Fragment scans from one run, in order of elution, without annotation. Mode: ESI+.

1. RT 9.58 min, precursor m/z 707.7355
99.071	11
117.079	11
133.074	16
157.106	13
177.094	10
347.174	12
363.161	16
432.230	9
439.233	10
463.244	11
497.268	12
512.272	10
533.290	10
540.302	10
579.313	10
637.356	10
659.032	18
659.704	12
704.706	17
705.045	16
705.388	10
707.736	999

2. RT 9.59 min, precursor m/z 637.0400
117.080	650
313.170	837
319.141	662
331.177	596
374.189	445
377.176	487
380.210	452
389.212	974
409.225	774
431.235	460
432.226	580
435.217	495
447.251	999
448.251	419
461.245	545
467.257	512
490.266	617
503.267	484
505.288	440
548.298	512
615.021	480
634.354	440

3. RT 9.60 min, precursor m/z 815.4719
108.073	7
115.062	13
117.078	26
175.114	13
186.103	11
215.121	8
233.149	8
389.208	12
429.235	10
447.244	35
505.276	19
563.320	18
564.316	8
621.353	16
679.386	11
680.386	7
737.419	21
738.436	8
756.761	7
771.092	7
795.457	8
815.473	999

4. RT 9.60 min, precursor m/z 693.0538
115.062	22
117.079	20
157.103	22
175.115	12
177.093	12
319.144	15
331.171	13
366.197	11
392.196	11
405.198	16
417.221	13
419.215	10
449.223	11
468.245	11
477.253	14
637.351	11
644.359	14
644.692	15
663.704	10
690.024	11
690.373	19
693.054	999

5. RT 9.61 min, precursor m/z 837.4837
117.079	20
175.112	8
186.106	9
233.151	9
331.178	8
389.208	12
433.233	8
447.245	19
550.313	8
563.316	11
607.343	8
621.354	10
665.371	10
666.374	8
737.424	8
785.436	27
785.769	27
786.105	12
814.774	12
815.113	13
815.454	9
837.484	999

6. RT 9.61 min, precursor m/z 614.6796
108.074	24
117.077	23
133.072	15
175.114	17
331.179	14
333.154	16
347.164	23
389.208	24
391.185	15
405.208	14
417.221	15
446.239	16
447.240	27
448.246	17
449.222	21
487.278	13
505.282	39
521.268	14
545.312	14
563.317	24
579.309	16
614.679	999

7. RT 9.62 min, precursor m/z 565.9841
158.946	68
159.946	41
189.083	32
255.126	37
284.262	35
313.172	32
350.175	26
351.175	26
375.196	39
389.208	67
429.231	27
433.248	42
491.277	36
505.285	27
518.278	28
538.543	30
542.143	31
549.297	33
555.794	27
563.310	39
565.984	999

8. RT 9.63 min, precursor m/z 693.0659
115.066	9
117.080	14
133.073	10
175.116	9
233.152	20
361.186	9
374.197	8
389.211	12
439.241	10
447.252	11
477.259	10
504.274	11
505.290	9
535.292	10
644.366	8
665.376	11
667.359	11
679.396	12
690.375	12
690.417	10
690.919	11
693.065	999

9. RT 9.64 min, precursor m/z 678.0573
99.072	16
115.065	16
235.137	18
347.169	19
410.216	21
449.228	16
463.245	16
563.323	16
629.360	27
629.699	21
630.032	15
637.345	17
651.377	19
664.620	17
675.368	33
675.622	57
675.701	33
675.876	36
676.041	34
676.128	21
676.373	16
678.057	999

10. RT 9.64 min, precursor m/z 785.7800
87.036	17
99.073	20
117.078	15
144.063	23
175.116	23
177.095	17
388.205	19
396.200	16
433.236	23
440.234	27
463.244	18
498.264	21
571.295	16
629.352	16
679.391	15
693.066	21
707.739	15
731.750	16
737.427	25
739.401	23
783.095	16
785.780	999

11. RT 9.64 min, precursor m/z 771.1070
99.072	18
133.074	29
144.065	16
177.097	15
233.153	20
367.186	16
403.212	15
446.241	16
462.233	16
567.289	14
585.328	14
625.321	16
639.340	14
681.375	21
716.732	21
722.407	19
722.747	15
739.422	18
751.760	20
768.445	16
769.420	15
771.107	999

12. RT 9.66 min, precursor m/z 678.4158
115.068	11
117.085	12
175.125	11
233.162	10
313.182	9
396.218	9
409.234	11
424.247	9
432.237	11
439.255	10
446.260	9
449.243	9
475.275	12
493.274	10
637.370	10
665.402	10
675.393	16
675.652	21
675.898	10
675.937	11
676.142	19
678.416	999

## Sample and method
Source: Mus musculus
Mass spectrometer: maXis
Material: feces
Treatment: 2FL in drinking water
Treatment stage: Treatment
Time: day of treatment: d1
Method: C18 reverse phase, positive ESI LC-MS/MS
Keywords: Metabolomics
